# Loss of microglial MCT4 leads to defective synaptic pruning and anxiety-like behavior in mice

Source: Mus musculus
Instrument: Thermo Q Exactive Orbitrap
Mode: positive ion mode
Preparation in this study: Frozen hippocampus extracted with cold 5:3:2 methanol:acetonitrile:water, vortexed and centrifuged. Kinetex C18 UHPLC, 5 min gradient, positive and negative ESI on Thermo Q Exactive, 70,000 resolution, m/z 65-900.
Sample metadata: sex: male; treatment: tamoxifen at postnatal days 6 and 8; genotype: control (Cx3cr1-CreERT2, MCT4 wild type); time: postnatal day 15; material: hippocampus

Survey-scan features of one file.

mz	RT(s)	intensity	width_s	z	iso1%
449.110	42	3.7e5	1	-	-
245.161	42	3.6e5	1	-	-
148.097	42	3.5e5	1	-	-
261.539	42	3.3e5	1	-	-
213.124	42	3.3e5	1	-	-
124.052	42	3.2e5	1	-	-
242.087	42	3.2e5	3	-	-
189.087	42	3.1e5	2	-	-
163.054	42	3.1e5	1	-	-
187.108	42	3.0e5	2	-	-
119.036	42	3.0e5	1	-	-
166.073	42	2.9e5	1	-	-
162.022	42	2.7e5	1	-	-
194.036	42	2.5e5	3	-	-
490.073	42	2.5e5	3	-	-
77.021	42	2.5e5	1	-	-
113.023	42	2.0e5	2	-	-
524.102	42	1.7e5	2	-	-
224.077	42	1.6e5	3	-	-
230.959	42	1.5e5	2	-	-
323.052	42	1.5e5	2	-	-
340.001	42	1.4e5	2	-	-
147.044	43	7.0e5	1	-	-
199.022	43	6.9e5	2	-	-
177.523	43	5.0e5	4	-	-
260.992	43	4.4e5	3	-	-
387.011	43	4.3e5	2	-	-
262.165	43	4.3e5	1	-	-
406.007	43	3.8e5	2	-	-
487.025	43	3.5e5	1	-	-
354.989	43	3.5e5	2	-	-
189.040	43	3.2e5	2	-	-
208.133	43	3.1e5	1	-	-
277.032	43	3.0e5	2	-	-
97.028	43	2.8e5	7	-	-
362.011	43	2.6e5	3	-	-
459.987	43	2.6e5	2	-	-
148.067	43	2.5e5	2	-	-
390.035	43	2.5e5	2	-	-
389.050	43	2.5e5	2	-	-
